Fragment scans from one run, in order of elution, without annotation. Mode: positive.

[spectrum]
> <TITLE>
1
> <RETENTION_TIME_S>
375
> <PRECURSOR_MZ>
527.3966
Mass | rel. int.
--- | ---
527.398 | 6
510.372 | 4
509.367 | 15
228.202 | 15
227.199 | 100

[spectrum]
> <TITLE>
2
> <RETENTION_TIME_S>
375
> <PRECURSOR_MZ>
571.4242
Mass | rel. int.
--- | ---
571.425 | 15
554.399 | 7
553.395 | 22
228.202 | 15
227.199 | 100
133.084 | 5

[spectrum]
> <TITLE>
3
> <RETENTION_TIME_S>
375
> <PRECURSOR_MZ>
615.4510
Mass | rel. int.
--- | ---
615.451 | 13
597.421 | 12
228.202 | 15
227.199 | 100
133.084 | 5
89.057 | 5

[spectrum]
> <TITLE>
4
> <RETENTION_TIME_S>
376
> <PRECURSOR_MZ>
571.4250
Mass | rel. int.
--- | ---
571.424 | 10
554.398 | 5
553.395 | 16
228.202 | 15
227.199 | 100

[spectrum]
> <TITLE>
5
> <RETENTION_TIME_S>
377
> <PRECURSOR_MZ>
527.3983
Mass | rel. int.
--- | ---
527.399 | 6
510.372 | 5
509.368 | 17
228.202 | 15
227.199 | 100

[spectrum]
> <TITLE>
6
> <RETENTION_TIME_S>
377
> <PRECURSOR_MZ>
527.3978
Mass | rel. int.
--- | ---
527.398 | 6
510.371 | 6
509.368 | 17
228.202 | 14
227.199 | 100

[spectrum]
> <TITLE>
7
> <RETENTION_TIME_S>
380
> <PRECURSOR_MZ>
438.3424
Mass | rel. int.
--- | ---
438.340 | 4
421.315 | 13
228.203 | 15
227.199 | 100

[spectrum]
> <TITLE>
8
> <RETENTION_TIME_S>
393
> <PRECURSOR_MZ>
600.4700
Mass | rel. int.
--- | ---
600.472 | 100
598.362 | 13
597.928 | 10
597.415 | 24
597.343 | 19
583.446 | 37
582.817 | 12
362.222 | 11
330.860 | 14
284.187 | 10
247.203 | 10
241.189 | 10
231.199 | 14
227.200 | 30
190.125 | 10
177.164 | 10
177.111 | 18
165.089 | 18
144.073 | 19
133.085 | 15
89.057 | 57
87.040 | 36

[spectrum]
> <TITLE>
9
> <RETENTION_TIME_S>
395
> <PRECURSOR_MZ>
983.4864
Mass | rel. int.
--- | ---
983.488 | 100
981.637 | 18
981.503 | 34
980.506 | 4
979.483 | 5
925.473 | 4
924.474 | 5
923.471 | 13
922.493 | 8
921.466 | 4
863.447 | 7
803.410 | 6
801.435 | 4
743.399 | 6
684.391 | 3
683.384 | 11
682.400 | 4
624.351 | 4
563.330 | 7
421.326 | 4
173.130 | 4
166.085 | 4

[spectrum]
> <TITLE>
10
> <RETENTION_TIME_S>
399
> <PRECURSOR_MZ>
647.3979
Mass | rel. int.
--- | ---
647.399 | 100
645.410 | 10
644.449 | 7
644.399 | 5
643.897 | 4
531.287 | 3
525.344 | 4
465.313 | 2
447.212 | 3
405.297 | 2
371.182 | 5
353.181 | 3
345.277 | 2
285.257 | 4
283.258 | 4
227.199 | 9
175.145 | 2
147.117 | 3
133.098 | 3
133.082 | 3
89.058 | 5
79.053 | 2

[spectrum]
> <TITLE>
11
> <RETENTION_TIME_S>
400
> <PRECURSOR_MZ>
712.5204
Mass | rel. int.
--- | ---
712.525 | 100
710.409 | 8
709.961 | 7
695.508 | 6
677.471 | 6
653.397 | 5
326.274 | 13
325.272 | 54
321.241 | 6
309.276 | 10
308.272 | 7
307.262 | 26
301.097 | 5
291.238 | 5
242.283 | 5
232.125 | 5
227.198 | 11
199.130 | 8
177.110 | 6
133.084 | 12
89.056 | 9
81.068 | 5

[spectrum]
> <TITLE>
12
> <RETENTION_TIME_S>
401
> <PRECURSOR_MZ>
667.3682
Mass | rel. int.
--- | ---
667.370 | 100
665.385 | 25
664.442 | 7
608.352 | 15
607.343 | 24
606.381 | 6
605.357 | 7
548.317 | 6
547.327 | 11
523.520 | 7
487.308 | 13
427.282 | 10
326.271 | 9
325.274 | 33
308.270 | 7
307.262 | 32
285.257 | 7
227.196 | 24
199.130 | 7
177.109 | 7
133.084 | 11
89.058 | 12

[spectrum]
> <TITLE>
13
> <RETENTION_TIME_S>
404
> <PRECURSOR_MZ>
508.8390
Mass | rel. int.
--- | ---
507.292 | 10
500.830 | 5
256.234 | 18
255.230 | 100
228.202 | 6
227.199 | 39
211.204 | 8
177.111 | 5
133.082 | 10
89.057 | 11

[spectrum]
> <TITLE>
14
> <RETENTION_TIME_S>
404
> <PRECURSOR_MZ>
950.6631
Mass | rel. int.
--- | ---
950.668 | 56
256.234 | 23
255.230 | 100
177.112 | 9
133.082 | 14
89.058 | 7

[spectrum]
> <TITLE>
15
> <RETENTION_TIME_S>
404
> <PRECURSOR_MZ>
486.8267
Mass | rel. int.
--- | ---
485.306 | 18
485.269 | 7
478.814 | 6
478.314 | 4
373.711 | 4
257.236 | 5
256.233 | 18
255.230 | 100
199.121 | 4
177.111 | 8
133.083 | 10
89.058 | 24

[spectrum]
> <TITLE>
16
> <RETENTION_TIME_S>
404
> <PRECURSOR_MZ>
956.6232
Mass | rel. int.
--- | ---
956.620 | 100
954.679 | 3
954.623 | 5
954.487 | 4
953.583 | 2
953.482 | 11
952.667 | 16
952.405 | 3
915.868 | 3
896.472 | 3
895.454 | 4
727.411 | 3
655.377 | 2
333.230 | 2
293.177 | 2
283.259 | 6
257.232 | 2
256.234 | 13
255.228 | 13
166.089 | 3
133.084 | 3
89.057 | 9

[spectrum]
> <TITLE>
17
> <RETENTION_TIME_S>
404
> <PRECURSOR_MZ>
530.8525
Mass | rel. int.
--- | ---
530.851 | 10
529.305 | 14
522.341 | 6
507.275 | 4
256.233 | 11
255.230 | 100
221.140 | 6
210.116 | 4
177.110 | 11
123.117 | 4
85.098 | 4

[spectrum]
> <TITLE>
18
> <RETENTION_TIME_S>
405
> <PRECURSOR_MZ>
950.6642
Mass | rel. int.
--- | ---
950.663 | 93
933.640 | 4
256.234 | 14
255.230 | 100
133.083 | 11
89.057 | 4

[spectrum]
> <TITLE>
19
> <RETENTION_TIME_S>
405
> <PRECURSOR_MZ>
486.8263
Mass | rel. int.
--- | ---
485.300 | 6
485.274 | 5
256.233 | 14
255.230 | 100
211.207 | 5
177.109 | 6
133.083 | 6
89.057 | 9

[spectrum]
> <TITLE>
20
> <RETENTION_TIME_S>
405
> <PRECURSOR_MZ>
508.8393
Mass | rel. int.
--- | ---
508.836 | 5
507.295 | 10
500.323 | 5
256.234 | 16
255.230 | 100
228.204 | 10
227.200 | 69
133.084 | 10
89.058 | 6

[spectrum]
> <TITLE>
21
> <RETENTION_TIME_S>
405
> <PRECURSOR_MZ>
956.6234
Mass | rel. int.
--- | ---
956.624 | 100
955.032 | 1
954.530 | 2
954.464 | 3
953.662 | 3
953.588 | 2
953.505 | 4
952.773 | 2
952.666 | 8
952.549 | 2
901.481 | 2
839.497 | 2
593.353 | 1
419.254 | 1
327.299 | 1
283.263 | 3
257.233 | 3
256.231 | 6
255.230 | 15
237.135 | 1
133.083 | 2
89.057 | 2

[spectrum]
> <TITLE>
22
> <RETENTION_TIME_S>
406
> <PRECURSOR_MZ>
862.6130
Mass | rel. int.
--- | ---
862.611 | 50
256.233 | 16
255.230 | 100
133.084 | 9
89.058 | 6

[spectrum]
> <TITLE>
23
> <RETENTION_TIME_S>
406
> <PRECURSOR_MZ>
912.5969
Mass | rel. int.
--- | ---
912.597 | 100
910.457 | 2
909.629 | 2
909.453 | 4
908.642 | 6
684.384 | 1
683.376 | 2
257.233 | 2
256.235 | 8
255.230 | 7
133.083 | 1
89.057 | 1

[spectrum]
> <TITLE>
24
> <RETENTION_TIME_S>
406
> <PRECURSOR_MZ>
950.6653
Mass | rel. int.
--- | ---
950.667 | 46
257.238 | 4
256.232 | 15
255.230 | 100
133.084 | 10
89.057 | 8

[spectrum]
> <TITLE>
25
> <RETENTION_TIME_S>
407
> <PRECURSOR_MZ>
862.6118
Mass | rel. int.
--- | ---
862.612 | 49
256.234 | 15
255.231 | 100
133.083 | 7
89.057 | 7

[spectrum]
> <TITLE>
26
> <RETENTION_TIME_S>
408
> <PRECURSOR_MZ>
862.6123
Mass | rel. int.
--- | ---
862.610 | 51
256.234 | 20
255.230 | 100
133.084 | 9
89.057 | 7

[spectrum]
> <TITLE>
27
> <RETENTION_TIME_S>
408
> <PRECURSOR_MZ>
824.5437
Mass | rel. int.
--- | ---
824.545 | 100
821.592 | 2
820.588 | 4
595.333 | 2
256.233 | 3
255.230 | 3

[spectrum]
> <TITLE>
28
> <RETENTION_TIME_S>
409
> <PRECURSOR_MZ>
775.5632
Mass | rel. int.
--- | ---
775.562 | 37
757.534 | 10
256.234 | 18
255.230 | 100
133.084 | 7
89.057 | 5

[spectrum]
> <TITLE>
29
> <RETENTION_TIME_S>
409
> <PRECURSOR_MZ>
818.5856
Mass | rel. int.
--- | ---
818.585 | 60
256.234 | 18
255.230 | 100
133.083 | 6
89.057 | 5

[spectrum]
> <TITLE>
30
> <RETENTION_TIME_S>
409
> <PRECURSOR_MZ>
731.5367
Mass | rel. int.
--- | ---
731.536 | 21
713.508 | 8
256.234 | 19
255.230 | 100
133.084 | 7
89.058 | 5

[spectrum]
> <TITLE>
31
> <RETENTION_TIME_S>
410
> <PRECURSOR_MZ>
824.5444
Mass | rel. int.
--- | ---
824.544 | 100
821.593 | 2
820.590 | 4
595.327 | 2
257.236 | 1
256.236 | 3
255.230 | 4

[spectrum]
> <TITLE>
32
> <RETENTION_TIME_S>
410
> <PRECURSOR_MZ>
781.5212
Mass | rel. int.
--- | ---
781.522 | 11
779.514 | 100

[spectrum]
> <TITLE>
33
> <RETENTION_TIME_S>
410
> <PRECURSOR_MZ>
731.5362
Mass | rel. int.
--- | ---
731.536 | 33
714.509 | 4
713.505 | 12
256.234 | 15
255.230 | 100
133.084 | 7
89.057 | 5

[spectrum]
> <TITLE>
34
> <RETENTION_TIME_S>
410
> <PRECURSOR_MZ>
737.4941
Mass | rel. int.
--- | ---
737.495 | 11
735.489 | 100

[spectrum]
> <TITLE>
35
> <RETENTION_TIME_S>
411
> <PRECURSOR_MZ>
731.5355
Mass | rel. int.
--- | ---
731.536 | 21
713.503 | 7
256.233 | 18
255.230 | 100
133.084 | 6
89.058 | 4

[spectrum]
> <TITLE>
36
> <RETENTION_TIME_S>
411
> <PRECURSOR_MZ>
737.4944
Mass | rel. int.
--- | ---
737.495 | 10
735.488 | 100

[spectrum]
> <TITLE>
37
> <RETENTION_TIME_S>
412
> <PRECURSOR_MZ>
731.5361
Mass | rel. int.
--- | ---
731.536 | 22
713.504 | 8
256.234 | 18
255.230 | 100
133.084 | 5

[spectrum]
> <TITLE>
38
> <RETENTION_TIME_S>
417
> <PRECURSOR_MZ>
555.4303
Mass | rel. int.
--- | ---
555.429 | 7
538.401 | 5
537.399 | 19
256.233 | 16
255.230 | 100

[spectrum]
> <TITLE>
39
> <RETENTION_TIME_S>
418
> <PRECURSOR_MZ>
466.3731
Mass | rel. int.
--- | ---
449.345 | 11
256.233 | 16
255.230 | 100

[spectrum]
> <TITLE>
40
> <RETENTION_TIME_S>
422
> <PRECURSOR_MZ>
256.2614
Mass | rel. int.
--- | ---
256.261 | 100
253.964 | 1
252.316 | 1
239.145 | 2
214.252 | 1
203.937 | 1
193.161 | 1
185.872 | 1
142.031 | 1
133.086 | 1
130.120 | 1
116.105 | 1
114.081 | 1
109.103 | 1
103.095 | 1
102.087 | 2
88.073 | 5
87.042 | 1

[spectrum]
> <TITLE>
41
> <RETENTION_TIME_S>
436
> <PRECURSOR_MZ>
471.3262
Mass | rel. int.
--- | ---
471.324 | 100
469.370 | 5
469.313 | 14
468.357 | 6
468.323 | 11
468.277 | 4
453.330 | 4
451.377 | 5
394.109 | 4
383.277 | 6
369.300 | 5
368.179 | 11
325.169 | 6
321.229 | 4
307.259 | 9
256.239 | 5
237.213 | 4
232.214 | 5
231.207 | 7
196.167 | 8
188.032 | 5
165.089 | 6

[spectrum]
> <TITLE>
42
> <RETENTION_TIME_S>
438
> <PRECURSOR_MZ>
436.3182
Mass | rel. int.
--- | ---
434.360 | 9
393.357 | 10
377.268 | 39
375.275 | 14
319.270 | 20
317.247 | 12
285.288 | 12
271.247 | 10
270.253 | 10
269.243 | 30
269.188 | 9
227.187 | 15
177.089 | 10
167.118 | 11
163.093 | 10
137.129 | 10
133.065 | 10
119.082 | 14
116.991 | 8
99.112 | 9
98.983 | 100
89.056 | 32

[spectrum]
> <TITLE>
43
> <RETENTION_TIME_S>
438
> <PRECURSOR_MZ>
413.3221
Mass | rel. int.
--- | ---
413.323 | 100
411.362 | 22
411.320 | 4
393.346 | 4
355.293 | 3
351.144 | 3
335.175 | 3
307.257 | 9
255.184 | 3
234.224 | 3
233.196 | 4
217.198 | 5
205.155 | 3
203.175 | 5
193.158 | 5
177.158 | 8
165.157 | 3
147.114 | 4
135.111 | 4
133.097 | 6
109.098 | 6
95.081 | 4

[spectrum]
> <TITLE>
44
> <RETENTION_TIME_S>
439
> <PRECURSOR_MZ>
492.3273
Mass | rel. int.
--- | ---
490.397 | 22
489.319 | 5
481.247 | 5
435.302 | 4
355.260 | 9
334.221 | 5
309.253 | 10
285.278 | 6
284.263 | 15
283.263 | 100
239.236 | 9
177.125 | 6
177.105 | 8
172.140 | 8
171.134 | 22
146.097 | 5
144.072 | 8
134.091 | 4
133.082 | 10
97.099 | 8
89.058 | 12
87.042 | 5

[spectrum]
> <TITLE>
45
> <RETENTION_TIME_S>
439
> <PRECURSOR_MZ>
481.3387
Mass | rel. int.
--- | ---
479.334 | 31
284.266 | 11
283.262 | 100
177.111 | 18
155.097 | 5
133.082 | 22
109.099 | 6
95.083 | 5
89.057 | 13
80.055 | 5

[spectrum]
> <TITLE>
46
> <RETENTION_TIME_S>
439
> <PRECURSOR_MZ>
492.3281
Mass | rel. int.
--- | ---
284.263 | 29
283.261 | 100
239.236 | 9
188.101 | 6
177.111 | 6
171.134 | 17
166.089 | 6
144.074 | 11
133.084 | 11
109.099 | 5
95.085 | 6
89.058 | 7
83.083 | 4

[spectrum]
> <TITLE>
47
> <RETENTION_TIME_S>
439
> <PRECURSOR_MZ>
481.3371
Mass | rel. int.
--- | ---
479.331 | 12
284.266 | 20
283.261 | 100
178.110 | 4
177.109 | 12
133.084 | 19
89.058 | 21

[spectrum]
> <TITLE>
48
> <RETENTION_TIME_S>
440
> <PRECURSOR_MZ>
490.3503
Mass | rel. int.
--- | ---
488.800 | 4
488.307 | 7
487.324 | 4
284.265 | 16
283.262 | 100
239.234 | 11
188.101 | 8
171.136 | 22
144.075 | 6
133.082 | 10
89.058 | 12

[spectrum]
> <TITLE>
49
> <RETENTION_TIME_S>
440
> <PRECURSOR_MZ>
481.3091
Mass | rel. int.
--- | ---
481.306 | 100
479.333 | 10
284.265 | 19
283.261 | 88
177.110 | 10
133.084 | 20
89.057 | 18

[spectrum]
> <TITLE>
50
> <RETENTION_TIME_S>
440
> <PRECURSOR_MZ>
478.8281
Mass | rel. int.
--- | ---
470.315 | 4
284.264 | 21
283.260 | 100
177.110 | 10
133.084 | 19
89.056 | 16

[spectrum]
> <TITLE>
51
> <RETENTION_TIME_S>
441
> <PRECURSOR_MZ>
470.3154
Mass | rel. int.
--- | ---
470.311 | 6
423.750 | 4
377.213 | 10
333.185 | 6
307.225 | 4
285.264 | 4
284.265 | 35
283.261 | 100
239.202 | 5
210.117 | 8
177.110 | 7
133.087 | 11
99.115 | 5
95.080 | 10
89.056 | 16

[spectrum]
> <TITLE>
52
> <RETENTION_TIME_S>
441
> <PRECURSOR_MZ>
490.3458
Mass | rel. int.
--- | ---
488.300 | 24
284.264 | 14
283.261 | 100
239.237 | 6
177.111 | 4
133.083 | 4
89.057 | 8

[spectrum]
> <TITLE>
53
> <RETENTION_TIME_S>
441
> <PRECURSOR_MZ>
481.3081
Mass | rel. int.
--- | ---
481.307 | 100
479.338 | 4
284.268 | 10
283.261 | 65
177.109 | 5
133.084 | 9
89.057 | 8

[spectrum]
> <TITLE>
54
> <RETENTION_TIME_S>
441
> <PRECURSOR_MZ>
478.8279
Mass | rel. int.
--- | ---
470.814 | 5
285.263 | 4
284.265 | 13
283.261 | 100
239.230 | 8
221.134 | 5
177.112 | 8
155.097 | 6
133.084 | 14
89.058 | 7

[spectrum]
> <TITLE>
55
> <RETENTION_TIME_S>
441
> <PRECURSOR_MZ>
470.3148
Mass | rel. int.
--- | ---
470.311 | 11
284.263 | 16
283.261 | 100
239.233 | 13
188.105 | 7
177.110 | 6
166.096 | 6
133.083 | 12
89.058 | 10
85.100 | 9

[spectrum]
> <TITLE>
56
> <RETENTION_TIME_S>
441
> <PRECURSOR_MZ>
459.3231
Mass | rel. int.
--- | ---
457.349 | 15
284.266 | 24
283.261 | 100
177.111 | 14
133.083 | 15
97.098 | 4
89.057 | 16

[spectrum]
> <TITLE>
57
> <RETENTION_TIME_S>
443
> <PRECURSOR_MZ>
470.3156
Mass | rel. int.
--- | ---
470.315 | 12
284.265 | 19
283.262 | 100
239.235 | 9
177.111 | 4
166.082 | 6
133.085 | 12
109.097 | 5
89.056 | 10
85.098 | 6

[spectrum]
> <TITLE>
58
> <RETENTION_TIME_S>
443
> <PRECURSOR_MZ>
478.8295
Mass | rel. int.
--- | ---
284.266 | 13
283.262 | 100
255.231 | 16
239.236 | 6
221.133 | 5
188.108 | 5
177.108 | 7
133.081 | 7
89.058 | 11

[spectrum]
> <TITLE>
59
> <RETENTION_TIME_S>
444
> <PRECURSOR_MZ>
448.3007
Mass | rel. int.
--- | ---
448.302 | 6
446.187 | 5
445.237 | 6
318.193 | 6
285.297 | 6
284.263 | 14
283.262 | 100
283.184 | 7
281.141 | 13
203.080 | 5
199.127 | 7
183.177 | 5
171.135 | 29
155.106 | 7
144.076 | 8
134.091 | 6
133.083 | 5
121.101 | 5
98.981 | 9
95.077 | 5
89.058 | 15
85.061 | 7

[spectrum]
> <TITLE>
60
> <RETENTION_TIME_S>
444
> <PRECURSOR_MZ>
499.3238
Mass | rel. int.
--- | ---
499.324 | 100
497.774 | 2
497.348 | 2
492.328 | 5
439.764 | 2
437.455 | 3
319.291 | 3
307.344 | 2
284.257 | 3
283.260 | 22
261.249 | 5
239.246 | 3
232.115 | 2
229.147 | 2
203.126 | 2
199.164 | 2
172.142 | 2
144.073 | 2
133.086 | 4
123.108 | 3
97.090 | 2
89.057 | 4

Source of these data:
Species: Homo sapiens
Instrument: maXis impact HD
Study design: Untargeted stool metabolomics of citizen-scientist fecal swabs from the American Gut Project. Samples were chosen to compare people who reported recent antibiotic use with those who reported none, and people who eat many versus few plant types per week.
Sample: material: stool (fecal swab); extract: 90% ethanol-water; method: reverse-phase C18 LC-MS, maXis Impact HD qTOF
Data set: American Gut Phase 1 - Metabolomics
